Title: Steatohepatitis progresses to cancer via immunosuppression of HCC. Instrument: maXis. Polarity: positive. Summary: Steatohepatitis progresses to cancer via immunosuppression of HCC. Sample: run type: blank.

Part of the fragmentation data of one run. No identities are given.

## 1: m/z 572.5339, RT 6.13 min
ProductMz,Abundance
130.995,13
137.010,13
223.047,16
247.933,13
339.951,13
446.938,12
526.504,100
527.008,36
533.069,17
570.557,15

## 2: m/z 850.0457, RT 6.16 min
ProductMz,Abundance
236.963,13
299.002,12
441.986,11
523.951,11
568.951,11
675.970,15
747.647,11
808.001,100
809.007,29
850.050,35

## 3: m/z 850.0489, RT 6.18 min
ProductMz,Abundance
158.914,7
235.079,7
245.936,11
595.596,7
643.781,7
675.976,9
807.941,13
808.004,100
808.188,7
850.040,20

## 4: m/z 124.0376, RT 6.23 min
ProductMz,Abundance
75.894,4
78.030,3
80.044,3
83.056,3
84.954,2
96.041,3
113.962,12
114.957,3
121.009,3
124.037,100

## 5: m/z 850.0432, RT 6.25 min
ProductMz,Abundance
210.923,8
227.927,9
296.952,8
451.925,8
668.098,8
675.973,9
753.158,9
807.999,100
808.996,18
850.047,32

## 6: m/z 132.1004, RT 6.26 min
ProductMz,Abundance
86.093,63
97.988,8
100.988,7
111.022,7
113.959,18
113.978,7
119.040,6
121.966,7
132.100,100

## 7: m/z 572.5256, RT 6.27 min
ProductMz,Abundance
131.000,20
274.963,21
291.012,17
354.171,17
507.519,18
510.662,16
526.510,100
526.998,40
531.498,18
544.555,18

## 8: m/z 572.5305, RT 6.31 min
ProductMz,Abundance
131.003,10
168.980,10
257.943,10
259.032,10
367.205,10
384.467,12
387.101,11
526.511,100
527.004,18
531.507,22

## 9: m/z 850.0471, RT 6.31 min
ProductMz,Abundance
277.997,8
300.102,8
315.955,8
388.013,8
543.952,8
675.972,11
684.489,9
808.005,100
809.014,16
850.041,37

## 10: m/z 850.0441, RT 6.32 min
ProductMz,Abundance
230.929,14
245.939,11
413.433,12
482.993,11
566.229,12
675.985,20
744.867,12
808.003,100
808.995,26
850.043,67

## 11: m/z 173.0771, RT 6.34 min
ProductMz,Abundance
131.925,8
149.010,6
149.941,18
150.014,7
153.018,10
155.125,9
155.972,12
163.982,7
167.972,10
173.078,100

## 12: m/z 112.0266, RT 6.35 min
ProductMz,Abundance
84.011,9
88.020,9
93.020,8
97.009,10
97.026,9
98.947,5
99.011,6
102.023,9
107.017,6
112.026,100

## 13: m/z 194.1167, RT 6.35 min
ProductMz,Abundance
110.095,11
120.993,8
133.081,6
134.969,8
138.912,7
148.992,9
170.945,6
188.954,9
191.983,7
194.118,100

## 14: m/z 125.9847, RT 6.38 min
ProductMz,Abundance
79.011,8
84.957,100
102.946,7
107.020,9
112.961,5
120.980,7

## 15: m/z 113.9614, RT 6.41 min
ProductMz,Abundance
90.946,18
90.999,9
108.011,14
110.015,13
111.022,19
113.961,100

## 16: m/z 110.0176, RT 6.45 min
ProductMz,Abundance
87.000,100
96.007,91
98.012,61
99.010,57
106.014,28
110.016,30

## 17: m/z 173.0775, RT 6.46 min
ProductMz,Abundance
84.962,14
112.062,13
116.997,13
131.927,24
149.939,51
150.011,20
153.958,11
166.019,11
167.011,9
173.078,100

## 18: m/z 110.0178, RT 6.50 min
ProductMz,Abundance
77.998,13
87.003,100
95.011,19
98.014,18
99.013,35
105.011,10
108.017,10

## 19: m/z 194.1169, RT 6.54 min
ProductMz,Abundance
116.961,7
134.970,7
135.043,32
164.985,16
169.958,10
177.140,8
178.986,9
183.078,7
188.972,9
194.115,100

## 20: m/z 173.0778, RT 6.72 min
ProductMz,Abundance
82.063,12
84.955,12
120.977,16
131.927,27
137.959,12
149.941,40
155.142,13
165.005,12
167.956,10
173.077,100

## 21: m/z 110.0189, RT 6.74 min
ProductMz,Abundance
86.010,12
87.001,100
90.902,7
95.007,14
96.001,22
97.025,10
98.013,15
99.011,51
100.883,6
105.007,12

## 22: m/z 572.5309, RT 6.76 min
ProductMz,Abundance
116.986,16
117.958,14
380.880,16
526.463,20
526.513,100
527.001,16
527.332,14
540.497,14
541.008,21
566.343,14

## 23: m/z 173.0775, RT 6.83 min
ProductMz,Abundance
84.956,8
131.028,8
131.932,33
131.988,9
132.004,8
148.004,11
149.940,31
150.011,13
150.056,8
173.078,100

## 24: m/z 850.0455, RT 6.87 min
ProductMz,Abundance
161.002,12
180.162,9
233.006,11
451.955,10
471.200,13
531.217,9
563.969,9
675.989,14
807.997,100
850.054,35

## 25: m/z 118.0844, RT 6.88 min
ProductMz,Abundance
100.076,5
106.020,6
112.989,4
113.959,8
118.083,100

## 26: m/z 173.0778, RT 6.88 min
ProductMz,Abundance
90.901,7
130.930,14
131.027,9
132.002,14
149.942,24
150.011,26
160.980,14
167.007,8
167.954,16
173.075,100

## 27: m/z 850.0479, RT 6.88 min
ProductMz,Abundance
171.090,8
236.974,8
328.969,11
504.742,8
561.806,8
675.979,10
694.009,10
808.001,100
809.007,26
850.047,42

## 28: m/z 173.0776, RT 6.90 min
ProductMz,Abundance
131.926,23
132.004,34
132.926,9
149.938,17
150.016,22
155.104,10
157.073,10
161.038,10
167.952,14
173.076,100

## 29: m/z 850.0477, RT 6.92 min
ProductMz,Abundance
352.195,8
411.254,8
543.952,9
675.964,13
683.015,11
764.587,8
808.001,100
809.009,23
843.747,10
850.040,44

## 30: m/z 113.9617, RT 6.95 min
ProductMz,Abundance
86.069,13
90.944,7
92.997,15
100.004,12
100.938,5
113.962,100
